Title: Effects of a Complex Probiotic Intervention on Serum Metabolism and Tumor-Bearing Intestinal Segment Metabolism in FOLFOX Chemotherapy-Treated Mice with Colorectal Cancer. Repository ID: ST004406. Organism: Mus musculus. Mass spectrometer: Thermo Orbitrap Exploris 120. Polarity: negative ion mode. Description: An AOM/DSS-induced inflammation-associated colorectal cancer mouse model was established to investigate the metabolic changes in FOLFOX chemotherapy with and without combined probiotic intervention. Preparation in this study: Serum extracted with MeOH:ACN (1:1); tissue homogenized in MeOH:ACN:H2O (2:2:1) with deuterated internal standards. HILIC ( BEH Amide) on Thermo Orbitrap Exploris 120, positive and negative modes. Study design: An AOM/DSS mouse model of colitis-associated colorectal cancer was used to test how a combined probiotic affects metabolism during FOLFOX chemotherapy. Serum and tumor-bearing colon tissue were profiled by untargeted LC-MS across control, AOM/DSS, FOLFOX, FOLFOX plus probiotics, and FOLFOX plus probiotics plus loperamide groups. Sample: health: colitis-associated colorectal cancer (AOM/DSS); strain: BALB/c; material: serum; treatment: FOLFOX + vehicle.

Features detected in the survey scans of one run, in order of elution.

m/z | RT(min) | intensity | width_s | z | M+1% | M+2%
139.026 | 2.54 | 3.9e5 | 3 | - | - | -
112.985 | 2.54 | 3.5e5 | 29 | - | - | -
314.064 | 2.54 | 3.1e5 | 13 | - | - | -
106.041 | 2.54 | 2.9e5 | 28 | - | - | -
267.993 | 2.54 | 2.6e5 | 5 | - | - | -
140.010 | 2.54 | 2.5e5 | 4 | - | - | -
102.038 | 2.54 | 2.2e5 | 15 | - | - | -
367.038 | 2.54 | 2.0e5 | 3 | - | - | -
96.020 | 2.54 | 1.8e5 | 3 | - | - | -
212.023 | 2.54 | 1.8e5 | 3 | - | - | -
184.012 | 2.54 | 1.6e5 | 4 | - | - | -
389.020 | 2.54 | 1.6e5 | 4 | - | - | -
394.102 | 2.54 | 1.5e5 | 3 | - | - | -
404.994 | 2.54 | 1.4e5 | 4 | - | - | -
204.030 | 2.54 | 1.3e5 | 7 | - | - | -
194.905 | 2.54 | 1.3e5 | 4 | - | - | -
125.900 | 2.54 | 1.1e5 | 57 | - | - | -
316.061 | 2.54 | 1.0e5 | 13 | - | - | -
95.025 | 2.54 | 9.4e4 | 29 | - | - | -
300.951 | 2.54 | 9.1e4 | 4 | - | - | -
462.110 | 2.54 | 8.9e4 | 3 | - | - | -
489.971 | 2.54 | 8.9e4 | 4 | - | - | -
97.004 | 2.54 | 8.6e4 | 4 | - | - | -
200.042 | 2.54 | 8.5e4 | 5 | - | - | -
160.040 | 2.54 | 8.1e4 | 6 | - | - | -
89.021 | 2.54 | 7.8e4 | 4 | - | - | -
243.159 | 2.54 | 7.6e4 | 7 | - | - | -
253.144 | 2.54 | 7.5e4 | 4 | - | - | -
229.064 | 2.54 | 7.3e4 | 3 | - | - | -
283.967 | 2.54 | 6.7e4 | 4 | - | - | -
157.036 | 2.54 | 5.9e4 | 7 | - | - | -
89.028 | 2.54 | 5.7e4 | 10 | - | - | -
473.998 | 2.54 | 5.6e4 | 4 | - | - | -
327.217 | 2.54 | 5.5e4 | 4 | - | - | -
446.115 | 2.54 | 5.5e4 | 3 | - | - | -
112.015 | 2.54 | 4.9e4 | 22 | - | - | -
356.170 | 2.54 | 4.9e4 | 5 | - | - | -
158.988 | 2.54 | 4.6e4 | 34 | - | - | -
158.939 | 2.54 | 4.6e4 | 17 | - | - | -
297.279 | 2.54 | 4.3e4 | 47 | - | - | -
126.905 | 2.54 | 3.7e4 | 4 | - | - | -
127.897 | 2.54 | 3.6e4 | 40 | - | - | -
480.077 | 2.54 | 3.2e4 | 4 | - | - | -
115.014 | 2.54 | 3.1e4 | 4 | - | - | -
255.018 | 2.54 | 3.1e4 | 21 | - | - | -
102.031 | 2.54 | 3.0e4 | 11 | - | - | -
135.971 | 2.54 | 2.9e4 | 20 | - | - | -
82.954 | 2.54 | 2.7e4 | 4 | - | - | -
299.043 | 2.54 | 2.7e4 | 4 | - | - | -
143.021 | 2.54 | 2.5e4 | 18 | - | - | -
265.018 | 2.54 | 2.5e4 | 3 | - | - | -
282.995 | 2.54 | 2.4e4 | 4 | - | - | -
161.913 | 2.54 | 2.3e4 | 8 | - | - | -
358.168 | 2.55 | 1.1e6 | 3 | 1 | 19 | 3
75.008 | 2.55 | 2.1e5 | 9 | - | - | -
172.029 | 2.55 | 7.7e4 | 4 | - | - | -
158.020 | 2.55 | 5.5e4 | 4 | - | - | -
264.021 | 2.55 | 4.3e4 | 4 | - | - | -
341.004 | 2.55 | 4.2e4 | 4 | - | - | -
99.021 | 2.55 | 3.8e4 | 10 | - | - | -
437.289 | 2.55 | 3.4e4 | 38 | - | - | -
368.944 | 2.55 | 3.2e4 | 4 | - | - | -
157.994 | 2.55 | 3.0e4 | 34 | - | - | -
171.138 | 2.55 | 2.9e4 | 18 | - | - | -
206.045 | 2.55 | 2.9e4 | 7 | - | - | -
231.978 | 2.55 | 2.1e4 | 14 | - | - | -
173.026 | 2.56 | 2.8e5 | 4 | - | - | -
598.305 | 2.56 | 1.9e5 | 3 | - | - | -
263.037 | 2.56 | 4.0e4 | 5 | - | - | -
220.031 | 2.56 | 3.4e4 | 5 | - | - | -
254.014 | 2.57 | 4.6e5 | 29 | - | - | -
260.087 | 2.57 | 2.8e4 | 5 | - | - | -
147.963 | 2.57 | 2.7e4 | 14 | - | - | -
341.083 | 2.59 | 1.8e6 | 10 | 1 | 11 | 3
571.287 | 2.59 | 5.0e5 | 2 | - | - | -
303.094 | 2.59 | 1.7e5 | 5 | - | - | -
236.004 | 2.59 | 1.1e5 | 29 | - | - | -
309.057 | 2.59 | 6.8e4 | 6 | - | - | -
425.123 | 2.59 | 5.7e4 | 4 | - | - | -
402.088 | 2.59 | 5.2e4 | 4 | - | - | -
339.067 | 2.59 | 4.0e4 | 6 | - | - | -
315.067 | 2.59 | 3.2e4 | 13 | - | - | -
340.032 | 2.59 | 3.2e4 | 3 | - | - | -
568.266 | 2.59 | 2.1e4 | 9 | - | - | -
322.060 | 2.60 | 2.3e5 | 4 | - | - | -
351.131 | 2.60 | 1.0e5 | 3 | - | - | -
262.048 | 2.60 | 8.9e4 | 3 | - | - | -
279.046 | 2.60 | 7.0e4 | 8 | - | - | -
404.062 | 2.60 | 6.6e4 | 3 | - | - | -
325.034 | 2.60 | 5.8e4 | 3 | - | - | -
415.305 | 2.60 | 4.5e4 | 58 | - | - | -
165.068 | 2.60 | 3.9e4 | 4 | - | - | -
160.061 | 2.61 | 2.0e6 | 3 | 1 | 6 | -
330.166 | 2.61 | 5.9e5 | 3 | - | - | -
228.083 | 2.61 | 5.7e5 | 3 | - | - | -
249.048 | 2.61 | 5.3e5 | 4 | 1 | 10 | -
278.087 | 2.61 | 3.7e5 | 5 | 1 | 12 | -
246.074 | 2.61 | 3.1e5 | 4 | 1 | 13 | -
327.191 | 2.61 | 2.0e5 | 3 | - | - | -
116.035 | 2.61 | 1.2e5 | 4 | - | - | -
356.153 | 2.61 | 9.2e4 | 3 | - | - | -
143.991 | 2.61 | 7.8e4 | 9 | - | - | -
216.087 | 2.61 | 6.2e4 | 5 | - | - | -
114.019 | 2.61 | 5.6e4 | 10 | - | - | -
74.024 | 2.61 | 4.2e4 | 3 | - | - | -
204.012 | 2.61 | 4.2e4 | 3 | - | - | -
351.073 | 2.61 | 4.0e4 | 5 | - | - | -
140.046 | 2.61 | 3.3e4 | 12 | - | - | -
412.182 | 2.61 | 2.6e4 | 8 | - | - | -
165.019 | 2.61 | 2.2e4 | 18 | - | - | -
283.077 | 2.62 | 1.8e6 | 5 | 1 | 9 | 8
119.034 | 2.62 | 1.4e6 | 3 | 1 | 5 | -
385.160 | 2.62 | 1.3e6 | 3 | 1 | 21 | -
307.083 | 2.62 | 3.4e5 | 5 | 1 | 12 | -
256.058 | 2.62 | 3.3e5 | 5 | - | - | -
293.207 | 2.62 | 3.2e5 | 3 | - | - | -
200.092 | 2.62 | 2.2e5 | 6 | - | - | -
340.124 | 2.62 | 2.1e5 | 3 | - | - | -
427.171 | 2.62 | 2.0e5 | 3 | - | - | -
366.202 | 2.62 | 1.9e5 | 3 | - | - | -
374.144 | 2.62 | 1.6e5 | 4 | - | - | -
244.082 | 2.62 | 1.6e5 | 8 | - | - | -
369.177 | 2.62 | 1.5e5 | 3 | - | - | -
299.098 | 2.62 | 1.3e5 | 3 | - | - | -
260.077 | 2.62 | 1.3e5 | 8 | - | - | -
262.092 | 2.62 | 1.2e5 | 5 | - | - | -
258.055 | 2.62 | 1.1e5 | 5 | - | - | -
228.063 | 2.62 | 1.1e5 | 5 | - | - | -
252.062 | 2.62 | 9.0e4 | 7 | - | - | -
99.008 | 2.62 | 8.5e4 | 12 | - | - | -
85.029 | 2.62 | 8.1e4 | 5 | - | - | -
408.131 | 2.62 | 7.9e4 | 3 | - | - | -
288.060 | 2.62 | 7.9e4 | 3 | - | - | -
175.097 | 2.62 | 7.7e4 | 3 | - | - | -
220.082 | 2.62 | 7.3e4 | 4 | - | - | -
208.118 | 2.62 | 5.6e4 | 3 | - | - | -
382.134 | 2.62 | 5.5e4 | 4 | - | - | -
370.078 | 2.62 | 5.3e4 | 8 | - | - | -
225.108 | 2.62 | 4.5e4 | 3 | - | - | -
255.071 | 2.62 | 3.9e4 | 3 | - | - | -
217.061 | 2.62 | 3.7e4 | 4 | - | - | -
156.066 | 2.62 | 3.1e4 | 8 | - | - | -
140.035 | 2.62 | 3.1e4 | 11 | - | - | -
252.098 | 2.62 | 2.9e4 | 4 | - | - | -
112.999 | 2.62 | 2.8e4 | 8 | - | - | -
210.016 | 2.62 | 2.7e4 | 4 | - | - | -
235.121 | 2.62 | 2.3e4 | 27 | - | - | -
131.090 | 2.63 | 1.6e6 | 4 | 1 | 7 | -
179.055 | 2.63 | 1.1e6 | 5 | 1 | 6 | -
215.032 | 2.63 | 7.8e5 | 6 | 1 | 9 | 36
366.108 | 2.63 | 6.5e5 | 5 | - | - | -
158.082 | 2.63 | 3.6e5 | 3 | - | - | -
214.108 | 2.63 | 3.5e5 | 7 | 1 | 26 | -
288.075 | 2.63 | 3.2e5 | 5 | 1 | 17 | -
319.090 | 2.63 | 3.1e5 | 3 | - | - | -
189.066 | 2.63 | 3.1e5 | 5 | 1 | 13 | -
212.090 | 2.63 | 3.1e5 | 5 | - | - | -
310.150 | 2.63 | 2.5e5 | 3 | - | - | -
333.058 | 2.63 | 2.5e5 | 3 | - | - | -
277.073 | 2.63 | 2.0e5 | 5 | - | - | -
87.020 | 2.63 | 1.7e5 | 5 | - | - | -
248.092 | 2.63 | 1.7e5 | 10 | 1 | 16 | -
197.092 | 2.63 | 1.5e5 | 10 | - | - | -
374.084 | 2.63 | 1.3e5 | 3 | - | - | -
234.998 | 2.63 | 1.3e5 | 3 | - | - | -
237.972 | 2.63 | 1.2e5 | 3 | - | - | -
337.094 | 2.63 | 1.0e5 | 5 | - | - | -
363.069 | 2.63 | 1.0e5 | 3 | - | - | -
272.098 | 2.63 | 9.9e4 | 10 | - | - | -
365.088 | 2.63 | 9.8e4 | 5 | - | - | -
416.095 | 2.63 | 9.6e4 | 3 | - | - | -
296.226 | 2.63 | 8.4e4 | 3 | - | - | -
306.086 | 2.63 | 8.2e4 | 3 | - | - | -
269.087 | 2.63 | 8.1e4 | 3 | - | - | -
232.064 | 2.63 | 7.7e4 | 5 | - | - | -
313.169 | 2.63 | 7.5e4 | 4 | - | - | -
263.057 | 2.63 | 7.3e4 | 3 | - | - | -
157.025 | 2.63 | 7.0e4 | 5 | - | - | -
359.148 | 2.63 | 6.5e4 | 3 | - | - | -
316.117 | 2.63 | 5.4e4 | 4 | - | - | -
174.076 | 2.63 | 5.4e4 | 3 | - | - | -
112.988 | 2.63 | 5.2e4 | 8 | - | - | -
286.182 | 2.63 | 5.2e4 | 3 | - | - | -
113.035 | 2.63 | 4.8e4 | 9 | - | - | -
267.082 | 2.63 | 4.8e4 | 4 | - | - | -
324.092 | 2.63 | 4.2e4 | 5 | - | - | -
253.946 | 2.63 | 4.2e4 | 3 | - | - | -
257.938 | 2.63 | 3.9e4 | 31 | - | - | -
379.067 | 2.63 | 3.7e4 | 3 | - | - | -
145.098 | 2.63 | 3.6e4 | 11 | - | - | -
407.130 | 2.63 | 3.3e4 | 5 | - | - | -
138.987 | 2.63 | 3.1e4 | 34 | - | - | -
291.050 | 2.63 | 3.0e4 | 5 | - | - | -
352.212 | 2.63 | 3.0e4 | 29 | - | - | -
223.797 | 2.63 | 2.7e4 | 7 | - | - | -
116.972 | 2.63 | 2.6e4 | 9 | - | - | -
170.079 | 2.63 | 2.4e4 | 9 | - | - | -
126.056 | 2.63 | 2.3e4 | 13 | - | - | -
439.192 | 2.64 | 2.7e5 | 3 | - | - | -
372.105 | 2.64 | 2.7e5 | 2 | - | - | -
165.033 | 2.64 | 1.9e5 | 3 | - | - | -
117.019 | 2.64 | 1.6e5 | 6 | - | - | -
132.867 | 2.64 | 1.6e5 | 36 | - | - | -
208.028 | 2.64 | 1.5e5 | 7 | - | - | -
481.235 | 2.64 | 1.3e5 | 10 | 1 | 30 | -
236.105 | 2.64 | 1.1e5 | 7 | - | - | -
205.028 | 2.64 | 1.1e5 | 6 | - | - | -
154.036 | 2.64 | 9.4e4 | 8 | - | - | -
410.147 | 2.64 | 8.4e4 | 3 | - | - | -
291.094 | 2.64 | 8.1e4 | 5 | - | - | -
451.089 | 2.64 | 6.5e4 | 7 | - | - | -
173.008 | 2.64 | 6.4e4 | 8 | - | - | -
142.998 | 2.64 | 6.1e4 | 5 | - | - | -
183.077 | 2.64 | 5.9e4 | 7 | - | - | -
188.082 | 2.64 | 5.5e4 | 5 | - | - | -
359.118 | 2.64 | 5.3e4 | 4 | - | - | -
154.062 | 2.64 | 5.2e4 | 4 | - | - | -
469.099 | 2.64 | 5.0e4 | 6 | - | - | -
285.093 | 2.64 | 3.6e4 | 3 | - | - | -
306.048 | 2.64 | 3.3e4 | 4 | - | - | -
163.024 | 2.64 | 3.0e4 | 3 | - | - | -
134.047 | 2.64 | 2.7e4 | 16 | - | - | -
228.160 | 2.64 | 2.6e4 | 16 | - | - | -
123.020 | 2.64 | 2.3e4 | 7 | - | - | -
281.098 | 2.65 | 2.0e6 | 3 | 1 | 10 | -
437.213 | 2.65 | 1.9e6 | 3 | - | - | -
398.165 | 2.65 | 1.3e6 | 3 | 1 | 16 | -
176.092 | 2.65 | 9.8e5 | 3 | - | - | -
428.176 | 2.65 | 6.0e5 | 3 | 1 | 21 | -
322.076 | 2.65 | 5.9e5 | 3 | - | - | -
303.080 | 2.65 | 4.7e5 | 3 | - | - | -
406.151 | 2.65 | 3.3e5 | 3 | - | - | -
283.029 | 2.65 | 3.1e5 | 4 | - | - | -
254.079 | 2.65 | 2.4e5 | 3 | - | - | -
159.041 | 2.65 | 2.2e5 | 7 | - | - | -
88.040 | 2.65 | 2.2e5 | 3 | - | - | -
169.061 | 2.65 | 2.1e5 | 6 | - | - | -
300.105 | 2.65 | 2.0e5 | 3 | - | - | -
384.198 | 2.65 | 1.7e5 | 3 | - | - | -
102.056 | 2.65 | 1.6e5 | 4 | - | - | -
481.202 | 2.65 | 1.5e5 | 3 | - | - | -
244.099 | 2.65 | 1.4e5 | 3 | - | - | -
321.080 | 2.65 | 1.4e5 | 3 | - | - | -
457.235 | 2.65 | 1.3e5 | 10 | 1 | 27 | -
396.118 | 2.65 | 1.2e5 | 5 | - | - | -
313.039 | 2.65 | 1.2e5 | 3 | - | - | -
247.165 | 2.65 | 1.2e5 | 3 | - | - | -
185.012 | 2.65 | 1.1e5 | 3 | - | - | -
219.100 | 2.65 | 1.1e5 | 3 | - | - | -
392.118 | 2.65 | 1.1e5 | 3 | - | - | -
207.077 | 2.65 | 7.8e4 | 3 | - | - | -
282.032 | 2.65 | 6.2e4 | 3 | - | - | -
159.056 | 2.65 | 5.9e4 | 12 | - | - | -
190.050 | 2.65 | 5.8e4 | 5 | - | - | -
267.123 | 2.65 | 5.6e4 | 3 | - | - | -
186.076 | 2.65 | 5.6e4 | 8 | - | - | -
136.863 | 2.65 | 5.0e4 | 31 | - | - | -
473.238 | 2.65 | 5.0e4 | 4 | - | - | -
200.103 | 2.65 | 4.8e4 | 3 | - | - | -
318.028 | 2.65 | 4.7e4 | 3 | - | - | -
335.078 | 2.65 | 4.6e4 | 5 | - | - | -
72.993 | 2.65 | 4.5e4 | 5 | - | - | -
171.040 | 2.65 | 3.8e4 | 19 | - | - | -
253.056 | 2.65 | 3.1e4 | 3 | - | - | -
227.139 | 2.65 | 2.9e4 | 6 | - | - | -
103.003 | 2.65 | 2.9e4 | 6 | - | - | -
306.251 | 2.65 | 2.7e4 | 20 | - | - | -
257.077 | 2.65 | 2.3e4 | 17 | - | - | -
171.138 | 2.65 | 2.3e4 | 7 | - | - | -
397.114 | 2.67 | 4.5e5 | 5 | 1 | 20 | -
209.066 | 2.67 | 1.6e5 | 6 | - | - | -
199.058 | 2.67 | 1.0e5 | 8 | - | - | -
128.071 | 2.67 | 8.0e4 | 3 | - | - | -
188.092 | 2.67 | 6.2e4 | 5 | - | - | -
193.035 | 2.67 | 5.4e4 | 4 | - | - | -
255.250 | 2.67 | 4.5e4 | 48 | - | - | -
208.985 | 2.67 | 3.5e4 | 5 | - | - | -
147.946 | 2.67 | 3.4e4 | 13 | - | - | -
236.991 | 2.67 | 3.0e4 | 6 | - | - | -
191.055 | 2.67 | 2.8e4 | 5 | - | - | -
245.042 | 2.68 | 3.2e5 | 6 | - | - | -
146.045 | 2.68 | 1.4e5 | 3 | - | - | -
219.977 | 2.68 | 1.0e5 | 5 | - | - | -
354.102 | 2.68 | 3.8e4 | 8 | - | - | -
222.951 | 2.68 | 3.2e4 | 4 | - | - | -
283.284 | 2.68 | 2.4e4 | 30 | - | - | -
267.993 | 2.68 | 2.1e4 | 4 | - | - | -
381.083 | 2.69 | 1.2e5 | 7 | - | - | -
247.040 | 2.69 | 9.5e4 | 4 | - | - | -
332.153 | 2.69 | 7.1e4 | 4 | - | - | -
229.007 | 2.69 | 6.2e4 | 4 | - | - | -
343.087 | 2.69 | 3.9e4 | 3 | - | - | -
119.947 | 2.69 | 3.9e4 | 3 | - | - | -
380.087 | 2.69 | 3.8e4 | 3 | - | - | -
356.170 | 2.69 | 2.5e4 | 6 | - | - | -
325.088 | 2.70 | 1.9e6 | 4 | 1 | 12 | 2
272.061 | 2.70 | 1.4e6 | 5 | 1 | 8 | -
203.045 | 2.70 | 9.9e4 | 6 | - | - | -
330.030 | 2.70 | 5.2e4 | 7 | - | - | -
339.067 | 2.70 | 4.2e4 | 4 | - | - | -
255.046 | 2.70 | 3.4e4 | 3 | - | - | -
148.970 | 2.70 | 3.3e4 | 3 | - | - | -
262.054 | 2.70 | 2.4e4 | 3 | - | - | -
228.993 | 2.70 | 2.1e4 | 4 | - | - | -
299.072 | 2.71 | 3.7e5 | 4 | 1 | 11 | -
254.014 | 2.71 | 3.4e5 | 8 | 1 | 8 | -
409.235 | 2.71 | 8.1e4 | 10 | - | - | -
311.222 | 2.71 | 4.9e4 | 4 | - | - | -
231.098 | 2.71 | 4.1e4 | 3 | - | - | -
209.948 | 2.72 | 1.1e6 | 6 | 1 | 13 | 16
240.098 | 2.72 | 4.2e5 | 15 | 1 | 13 | -
433.235 | 2.72 | 2.4e5 | 12 | 1 | 24 | -
303.094 | 2.72 | 2.1e5 | 7 | 1 | 14 | -
225.926 | 2.72 | 6.5e4 | 8 | - | - | -
330.137 | 2.72 | 6.1e4 | 3 | - | - | -
435.251 | 2.72 | 3.6e4 | 9 | - | - | -
263.037 | 2.72 | 3.5e4 | 4 | - | - | -
437.266 | 2.72 | 3.0e4 | 8 | - | - | -
235.953 | 2.72 | 3.0e4 | 3 | - | - | -
367.960 | 2.72 | 2.9e4 | 4 | - | - | -
125.035 | 2.72 | 2.4e4 | 6 | - | - | -
307.046 | 2.72 | 2.1e4 | 4 | - | - | -
267.009 | 2.74 | 8.0e5 | 6 | 1 | 6 | -
130.082 | 2.74 | 6.3e4 | 4 | - | - | -
224.004 | 2.74 | 4.2e4 | 10 | - | - | -
351.986 | 2.74 | 3.2e4 | 4 | - | - | -
493.096 | 2.74 | 3.0e4 | 5 | - | - | -
131.093 | 2.74 | 2.3e4 | 6 | - | - | -
132.094 | 2.74 | 2.2e4 | 5 | - | - | -
387.052 | 2.75 | 2.0e6 | 4 | 1 | 11 | 2
116.035 | 2.75 | 1.8e6 | 4 | - | - | -
403.026 | 2.75 | 1.1e6 | 4 | 1 | 11 | 7
608.047 | 2.75 | 9.1e5 | 4 | 1 | 19 | 10
592.073 | 2.75 | 8.9e5 | 4 | 1 | 19 | -
488.003 | 2.75 | 4.6e5 | 4 | 1 | 13 | 9
472.029 | 2.75 | 3.8e5 | 4 | 1 | 15 | -
365.070 | 2.75 | 2.6e5 | 3 | - | - | -
181.000 | 2.75 | 2.5e5 | 4 | - | - | -
624.020 | 2.75 | 2.5e5 | 4 | - | - | -
813.067 | 2.75 | 2.4e5 | 4 | - | - | -
160.061 | 2.75 | 2.2e5 | 4 | - | - | -
74.024 | 2.75 | 2.0e5 | 4 | - | - | -
797.093 | 2.75 | 1.9e5 | 3 | - | - | -
282.983 | 2.75 | 1.5e5 | 6 | - | - | -
829.040 | 2.75 | 1.4e5 | 3 | - | - | -
671.033 | 2.75 | 1.3e5 | 4 | - | - | -
503.977 | 2.75 | 1.2e5 | 4 | - | - | -
693.024 | 2.75 | 1.2e5 | 4 | - | - | -
791.076 | 2.75 | 1.1e5 | 3 | - | - | -
466.012 | 2.75 | 9.0e4 | 4 | - | - | -
468.169 | 2.75 | 7.4e4 | 3 | - | - | -
677.050 | 2.75 | 7.2e4 | 4 | - | - | -
419.116 | 2.75 | 6.6e4 | 4 | - | - | -
708.997 | 2.75 | 6.6e4 | 4 | - | - | -
673.190 | 2.75 | 6.5e4 | 3 | - | - | -
194.905 | 2.75 | 5.7e4 | 4 | - | - | -
668.058 | 2.75 | 5.7e4 | 3 | - | - | -
425.009 | 2.75 | 5.7e4 | 4 | - | - | -
409.034 | 2.75 | 5.5e4 | 5 | - | - | -
550.990 | 2.75 | 5.3e4 | 4 | - | - | -
572.981 | 2.75 | 4.9e4 | 4 | - | - | -
166.002 | 2.75 | 4.8e4 | 3 | - | - | -
345.969 | 2.75 | 4.1e4 | 3 | - | - | -
392.105 | 2.75 | 3.9e4 | 4 | - | - | -
324.043 | 2.75 | 3.5e4 | 5 | - | - | -
395.116 | 2.75 | 3.3e4 | 4 | - | - | -
570.045 | 2.75 | 2.7e4 | 4 | - | - | -
335.107 | 2.75 | 2.7e4 | 4 | - | - | -
183.028 | 2.76 | 4.1e5 | 6 | - | - | -
96.020 | 2.76 | 3.6e5 | 6 | - | - | -
461.126 | 2.76 | 2.0e5 | 5 | 1 | 18 | -
259.012 | 2.76 | 1.4e5 | 4 | - | - | -
445.131 | 2.76 | 1.4e5 | 4 | - | - | -
463.038 | 2.76 | 1.2e5 | 4 | - | - | -
234.975 | 2.76 | 1.1e5 | 35 | - | - | -
134.894 | 2.76 | 8.2e4 | 7 | - | - | -
235.082 | 2.76 | 6.5e4 | 4 | - | - | -
545.040 | 2.76 | 5.6e4 | 6 | - | - | -
388.035 | 2.76 | 5.2e4 | 7 | - | - | -
227.128 | 2.76 | 4.9e4 | 4 | - | - | -
121.999 | 2.76 | 4.6e4 | 4 | - | - | -
544.112 | 2.76 | 4.4e4 | 3 | - | - | -
411.093 | 2.76 | 4.3e4 | 5 | - | - | -
111.031 | 2.76 | 4.2e4 | 4 | - | - | -
140.023 | 2.76 | 3.4e4 | 4 | - | - | -
447.060 | 2.76 | 3.0e4 | 3 | - | - | -
158.939 | 2.76 | 2.8e4 | 8 | - | - | -
588.955 | 2.76 | 2.8e4 | 3 | - | - | -
548.015 | 2.76 | 2.7e4 | 3 | - | - | -
369.120 | 2.77 | 5.0e5 | 4 | 1 | 16 | -
179.020 | 2.77 | 4.9e5 | 4 | - | - | -
181.071 | 2.77 | 4.3e5 | 5 | - | - | -
397.114 | 2.77 | 3.2e5 | 4 | - | - | -
105.037 | 2.77 | 2.6e5 | 10 | - | - | -
340.020 | 2.77 | 2.2e5 | 6 | - | - | -
229.119 | 2.77 | 2.0e5 | 3 | - | - | -
244.066 | 2.77 | 1.9e5 | 6 | - | - | -
339.091 | 2.77 | 1.6e5 | 5 | - | - | -
368.123 | 2.77 | 1.3e5 | 4 | - | - | -
144.066 | 2.77 | 9.1e4 | 4 | - | - | -
